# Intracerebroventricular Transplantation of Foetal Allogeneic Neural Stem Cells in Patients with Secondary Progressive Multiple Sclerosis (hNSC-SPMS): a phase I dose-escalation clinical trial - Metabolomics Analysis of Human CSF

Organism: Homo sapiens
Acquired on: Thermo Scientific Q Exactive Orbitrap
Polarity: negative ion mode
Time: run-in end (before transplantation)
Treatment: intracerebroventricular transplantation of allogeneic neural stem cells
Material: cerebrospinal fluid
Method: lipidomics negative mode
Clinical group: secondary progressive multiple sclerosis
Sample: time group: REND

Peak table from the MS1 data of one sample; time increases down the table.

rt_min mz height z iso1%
1.24 178.0866 1.2e4 - -
1.24 174.9538 1.1e4 - -
1.24 447.0346 9.3e3 - -
1.24 194.9051 2.4e4 - -
1.24 224.1030 1.2e4 - -
1.24 392.9655 1.1e4 - -
1.24 131.0352 9.0e3 - -
1.25 143.0451 7.1e4 - -
1.25 318.1827 1.3e4 - -
1.25 240.8702 1.2e4 - -
1.25 252.1717 1.1e4 - -
1.25 139.0753 8.0e3 - -
1.26 201.9036 1.5e4 - -
1.26 294.1826 1.4e4 - -
1.26 264.9517 1.2e4 - -
1.26 318.9949 1.1e4 - -
1.26 232.1559 1.0e4 - -
1.27 176.9593 1.2e4 - -
1.27 341.2079 1.6e4 - -
1.27 287.1519 1.6e4 - -
1.27 189.1239 1.5e4 - -
1.27 146.0235 1.1e4 - -
1.27 158.0351 1.1e4 - -
1.27 194.9815 1.0e4 - -
1.28 139.0866 4.2e4 - -
1.28 301.1442 1.6e4 - -
1.28 241.1094 1.4e4 - -
1.28 361.0126 1.2e4 - -
1.28 189.0063 1.1e4 - -
1.28 466.1117 9.7e3 - -
1.28 595.1004 9.5e3 - -
1.29 150.0080 6.0e4 - -
1.29 248.0795 5.0e4 - -
1.29 184.1167 1.5e4 - -
1.29 200.7276 1.5e4 - -
1.29 277.1562 1.4e4 - -
1.29 146.9648 6.0e4 - -
1.29 235.9784 2.8e4 - -
1.29 265.1558 1.9e4 - -
1.29 327.1929 1.5e4 - -
1.29 524.1356 1.4e4 - -
1.29 194.1296 9.9e3 - -
1.30 154.0863 7.3e4 - -
1.30 279.1718 2.1e4 - -
1.30 200.1282 1.9e4 - -
1.30 231.1430 1.8e4 - -
1.30 185.1288 1.4e4 - -
1.30 191.1007 8.4e3 - -
1.31 280.1666 2.4e4 - -
1.31 219.0075 1.8e4 - -
1.31 202.1077 1.7e4 - -
1.31 296.1613 1.4e4 - -
1.31 208.9501 1.4e4 - -
1.31 305.0233 1.3e4 - -
1.31 191.1181 1.3e4 - -
1.31 320.1977 1.2e4 - -
1.31 247.1200 1.1e4 - -
1.31 156.0768 1.0e4 - -
1.31 140.0706 8.4e4 - -
1.31 263.1402 1.5e4 - -
1.31 305.0314 1.4e4 - -
1.31 183.1021 1.4e4 - -
1.31 143.0814 1.4e4 - -
1.31 209.0670 1.3e4 - -
1.31 201.1029 1.2e4 - -
1.31 425.0399 1.2e4 - -
1.31 447.0337 1.1e4 - -
1.31 182.1007 1.1e4 - -
1.31 199.0976 1.1e4 - -
1.31 176.9800 1.0e4 - -
1.31 134.0711 8.4e3 - -
1.32 745.1381 2.8e4 - -
1.32 594.1228 2.1e4 - -
1.32 135.0440 1.3e4 - -
1.32 393.9633 1.2e4 - -
1.32 158.0713 1.2e4 - -
1.32 179.0559 1.0e4 - -
1.32 172.0970 3.2e4 - -
1.32 253.2170 2.1e4 - -
1.32 200.1731 1.2e4 - -
1.33 202.9870 4.3e4 - -
1.33 497.1674 3.3e4 - -
1.33 211.1332 2.5e4 - -
1.33 360.0167 1.5e4 - -
1.33 145.0971 1.4e4 - -
1.33 173.1176 1.4e4 - -
1.33 204.1230 1.2e4 - -
1.33 142.0497 1.1e4 - -
1.33 422.8503 1.1e4 - -
1.34 150.0662 9.4e4 - -
1.34 355.0006 2.6e4 - -
1.34 238.9899 2.3e4 - -
1.34 301.1671 1.7e4 - -
1.34 242.2210 1.6e4 - -
1.34 222.3183 1.5e4 - -
1.34 168.0018 1.5e4 - -
1.34 160.9345 1.5e4 - -
1.34 134.0599 1.2e4 - -
1.34 128.0339 1.0e4 - -
1.34 138.0911 9.2e3 - -
1.34 165.0037 6.9e3 - -
1.34 308.1981 1.5e4 - -
1.34 149.0598 1.4e4 - -
1.35 251.1399 2.2e4 - -
1.35 187.0974 9.5e3 - -
1.36 150.0662 9.5e4 - -
1.36 163.0868 8.8e4 - -
1.36 148.0757 4.0e4 - -
1.36 255.1350 3.6e4 - -
1.36 238.1198 3.1e4 - -
1.36 185.0925 2.4e4 - -
1.36 239.1636 2.4e4 - -
1.36 264.1716 1.9e4 - -
1.36 281.1512 1.8e4 - -
1.36 144.1018 1.5e4 - -
1.36 185.0817 1.2e4 - -
1.36 147.0664 1.1e4 - -
1.36 166.0612 1.0e4 - -
1.36 129.0446 7.3e3 - -
1.36 137.0708 9.8e4 1 12
1.36 197.1291 5.0e4 - -
1.36 228.2049 2.4e4 - -
1.36 322.1774 2.0e4 - -
1.36 165.0772 1.4e4 - -
1.36 126.9037 1.2e4 - -
1.36 136.0392 7.7e3 - -
1.36 162.0911 7.5e3 - -
1.37 150.0080 5.9e4 - -
1.37 223.1328 4.2e4 - -
1.37 447.1344 4.2e4 - -
1.37 255.0547 3.8e4 - -
1.37 332.0527 3.6e4 - -
1.37 235.1448 2.7e4 - -
1.37 243.1250 2.6e4 - -
1.37 240.4471 2.1e4 - -
1.37 154.0498 2.0e4 - -
1.37 431.0330 1.5e4 - -
1.37 160.0970 1.3e4 - -
1.38 223.6814 4.8e4 - -
1.38 220.9955 3.5e4 - -
1.38 344.0389 2.6e4 - -
1.38 224.6759 2.5e4 - -
1.38 281.1873 2.4e4 - -
1.38 223.1080 2.3e4 - -
1.38 278.1507 2.2e4 - -
1.38 214.0977 1.7e4 - -
1.38 399.0402 1.6e4 - -
1.38 267.1356 1.4e4 - -
1.38 175.1333 1.2e4 - -
1.39 226.9868 9.5e4 - -
1.39 377.0580 4.5e4 - -
1.39 267.1715 2.8e4 - -
1.39 214.1444 2.5e4 - -
1.39 233.1293 2.3e4 - -
1.39 255.1717 2.0e4 - -
1.39 156.1020 1.5e4 - -
1.39 228.0254 1.5e4 - -
1.39 201.0614 3.3e4 - -
1.39 241.1558 2.2e4 - -
1.39 287.1518 1.8e4 - -
1.39 154.9461 1.2e4 - -
1.39 185.0820 1.1e4 - -
1.40 143.0451 6.3e4 - -
1.40 159.0138 2.7e4 - -
1.40 376.9878 2.5e4 - -
1.40 282.9947 1.8e4 - -
1.40 242.1395 1.7e4 - -
1.40 191.1280 1.5e4 - -
1.40 244.1556 1.4e4 - -
1.40 218.1290 1.2e4 - -
1.40 160.0507 9.3e3 - -
1.40 141.0909 8.6e3 - -
1.41 153.1022 8.6e4 - -
1.41 140.0705 8.0e4 - -
1.41 199.1333 2.9e4 - -
1.41 246.1250 2.8e4 - -
1.41 507.1210 2.8e4 - -
1.41 288.1816 1.9e4 - -
1.41 351.0343 1.6e4 - -
1.41 178.0867 1.4e4 - -
1.41 159.0324 9.1e3 - -
1.41 149.0709 7.8e4 - -
1.41 343.0372 7.8e4 - -
1.41 227.1651 2.7e4 - -
1.41 270.1465 2.0e4 - -
1.41 294.1825 2.0e4 - -
1.41 167.0897 1.8e4 - -
1.41 194.0815 1.7e4 - -
1.41 212.1403 1.5e4 - -
1.41 498.0938 1.2e4 - -
1.42 179.9043 9.1e3 - -
1.42 129.0908 8.8e3 - -
1.42 142.0399 8.1e3 - -
1.43 179.0560 8.5e3 - -
1.43 176.9799 8.1e3 - -
1.43 130.0861 7.9e3 - -
1.44 201.3223 2.0e4 - -
1.44 305.0312 1.9e4 - -
1.44 219.0075 1.8e4 - -
1.44 197.1538 1.5e4 - -
1.44 141.0737 1.1e4 - -
1.44 146.0812 1.1e4 - -
1.44 209.0304 1.2e5 - -
1.44 381.0712 9.6e4 - -
1.44 150.0079 9.1e4 - -
1.44 143.0450 6.1e4 - -
1.44 459.2028 3.6e4 - -
1.44 241.1808 3.4e4 - -
1.44 416.0193 3.2e4 - -
1.44 235.9785 2.7e4 - -
1.45 359.0148 7.2e4 - -
1.45 151.0052 6.7e4 - -
1.45 395.2441 5.0e4 - -
1.45 302.0772 4.1e4 - -
1.45 182.1176 1.8e4 - -
1.46 137.0708 9.0e4 - -
1.46 323.0471 6.0e4 - -
1.46 143.0701 2.6e4 - -
1.46 335.9753 2.5e4 - -
1.46 436.2059 2.5e4 - -
1.46 160.0871 1.8e4 - -
1.46 145.0759 1.6e4 - -
1.47 150.0079 1.0e5 - -
1.47 157.0973 5.9e4 - -
1.47 262.1560 4.3e4 - -
1.47 284.2675 3.6e4 - -
1.47 227.1397 3.3e4 - -
1.47 382.0721 3.0e4 - -
1.47 335.5707 9.7e4 - -
1.47 221.0486 8.6e4 - -
1.47 206.9961 8.0e4 - -
1.47 355.9985 6.7e4 - -
1.47 242.0384 6.7e4 - -
1.47 203.0289 6.1e4 - -
1.47 243.0355 5.3e4 - -
1.47 165.1024 3.8e4 - -
1.47 744.1407 3.8e4 - -
1.47 255.1962 2.9e4 - -
1.47 345.0343 2.8e4 - -
1.47 198.1237 2.6e4 - -
1.47 403.0531 2.3e4 - -
1.47 152.9671 1.7e4 - -
1.48 261.0418 8.5e4 - -
1.48 163.0868 7.1e4 - -
1.48 185.1540 7.0e4 - -
1.48 355.0006 4.1e4 - -
1.48 213.1492 4.0e4 - -
1.48 192.9806 3.3e4 - -
1.48 430.6861 3.1e4 - -
1.48 478.2521 2.5e4 - -
1.48 194.1178 1.7e4 - -
1.49 164.0820 1.1e5 - -
1.49 150.0662 1.0e5 - -
1.49 140.0705 9.7e4 - -
1.49 283.0855 9.6e4 - -
1.49 153.1023 9.6e4 - -
1.49 209.1289 7.5e4 - -
1.49 167.0816 6.6e4 - -
1.49 284.1619 5.4e4 - -
1.49 300.0440 4.8e4 - -
1.49 177.1025 4.1e4 - -
1.49 152.0707 3.8e4 - -
1.49 131.0350 1.4e4 - -
1.49 269.1511 6.5e4 - -
1.49 214.1444 2.6e4 - -
1.49 191.0931 2.3e4 - -
1.49 134.0599 1.5e4 - -
1.49 168.0018 1.4e4 - -
1.50 223.1226 8.1e4 - -
1.50 157.0347 4.5e4 - -
1.50 235.1445 2.6e4 - -
1.50 174.1126 2.6e4 - -
1.50 143.0814 1.4e4 - -
1.51 137.0708 9.2e4 - -
1.51 205.1084 2.9e4 - -
1.51 180.0769 1.8e4 - -
1.51 224.6716 4.5e4 - -
1.51 227.1397 2.7e4 - -
1.51 365.0317 2.4e4 - -
1.51 198.1241 2.1e4 - -
1.51 143.9902 1.1e4 - -
1.52 233.1292 2.2e4 - -
1.52 146.0713 2.1e4 - -
1.52 190.9853 2.0e4 - -
1.52 126.0548 2.0e4 - -
1.52 280.1665 2.0e4 - -
1.52 173.0922 1.1e4 - -
1.53 202.0984 2.3e4 - -
1.53 445.1995 2.1e4 - -
1.53 746.1358 1.4e4 - -
1.53 158.1257 9.2e3 - -
1.53 126.9999 7.6e3 - -
1.53 250.1559 3.7e4 - -
1.53 173.0711 2.6e4 - -
1.53 189.0774 1.7e4 - -
1.53 171.0768 1.1e4 - -
1.53 130.0860 1.0e4 - -
1.53 138.0911 9.8e3 - -
1.54 161.0446 6.4e4 - -
1.54 195.0771 1.8e4 - -
1.54 219.1248 1.4e4 - -
1.54 160.0870 1.2e4 - -
1.55 241.1558 2.3e4 - -
1.55 129.0909 8.1e3 - -
1.56 429.3006 3.9e4 - -
1.56 270.1463 2.1e4 - -
1.56 174.0011 1.7e4 - -
1.56 376.0248 1.3e4 - -
1.56 254.1509 1.3e4 - -
1.56 176.9593 1.1e4 - -
1.56 204.9031 1.0e4 - -
1.56 329.0213 1.0e4 - -
1.57 274.1566 1.5e4 - -
1.57 284.0305 1.5e4 - -
1.57 171.0666 1.4e4 - -
1.57 183.1021 1.4e4 - -
1.57 161.8931 1.1e4 - -
1.58 242.1395 1.9e4 - -
1.58 595.1217 1.4e4 - -
1.58 508.1213 1.4e4 - -
1.58 237.9925 1.3e4 - -
1.58 173.1176 1.1e4 - -
1.58 159.0666 1.1e4 - -
1.58 129.0545 1.0e4 - -
1.58 243.1351 9.2e3 - -
1.58 171.1382 7.8e4 - -
1.58 212.1036 2.7e4 - -
1.58 278.1511 1.6e4 - -
1.58 286.2028 1.1e4 - -
1.58 523.0813 1.0e4 - -
1.58 185.1287 9.2e3 - -
1.58 595.1006 9.0e3 - -
1.59 237.1242 2.2e4 - -
1.59 238.8918 1.2e4 - -
1.59 208.0971 1.0e4 - -
1.59 135.0440 8.7e3 - -
1.60 218.1294 1.4e4 - -
1.60 277.1562 1.3e4 - -
1.60 226.0067 4.9e4 - -
1.60 194.0816 1.5e4 - -
1.60 393.9630 1.4e4 - -
1.60 159.0554 1.1e4 - -
1.60 157.0508 9.3e3 - -
1.61 228.9658 1.5e4 - -
1.61 238.1198 1.4e4 - -
1.61 375.0598 9.9e3 - -
1.62 137.0709 9.5e4 1 9
1.62 231.1248 1.5e4 - -
1.62 498.0938 1.4e4 - -
1.62 174.9538 1.2e4 - -
1.62 200.0823 1.1e4 - -
1.62 258.1246 1.1e4 - -
1.62 247.1199 1.1e4 - -
1.62 201.1242 9.0e3 - -
1.62 301.1770 7.9e3 - -
1.62 448.0647 1.4e4 - -
1.62 427.0502 1.2e4 - -
1.62 283.2283 8.4e3 - -
1.62 215.1402 7.9e3 - -
1.63 317.9768 1.7e4 - -
1.63 400.9992 8.7e3 - -
1.63 449.1737 7.8e3 - -
1.64 229.1093 2.1e4 - -
1.64 204.1233 1.1e4 - -
1.65 307.1917 6.8e4 - -
1.65 194.9813 1.4e4 - -
1.65 269.0133 1.2e4 - -
1.65 301.1671 1.0e4 - -
1.65 313.1774 8.8e3 - -
1.65 246.1249 2.2e4 - -
1.65 169.0161 1.3e4 - -
1.65 179.1012 1.1e4 - -
1.66 216.1138 1.6e4 - -
1.66 167.1180 1.0e4 - -
1.66 211.1703 8.0e3 - -
1.67 150.0663 7.9e4 - -
1.67 260.1408 2.3e4 - -
1.67 240.1354 1.4e4 - -
1.67 303.0220 1.2e4 - -
1.67 260.1173 1.2e4 - -
1.67 441.0176 9.3e3 - -
1.68 173.0243 6.2e4 - -
1.68 349.0556 3.8e4 - -
1.68 203.0931 1.7e4 - -
1.68 156.1020 1.6e4 - -
1.68 249.1242 1.5e4 - -
1.68 378.9840 1.4e4 - -
1.68 202.1443 1.4e4 - -
1.68 256.1560 8.4e3 - -
1.69 395.0690 1.0e5 1 39
1.69 316.0572 8.1e4 - -
1.69 317.0718 7.6e4 - -
1.69 135.0471 6.8e4 - -
1.69 301.0409 6.6e4 - -
1.69 159.9446 6.6e4 - -
1.69 179.9037 5.0e4 - -
1.69 430.0174 3.4e4 - -
1.69 431.0172 1.9e4 - -
1.69 429.0195 1.7e4 - -
1.69 281.0157 1.7e4 - -
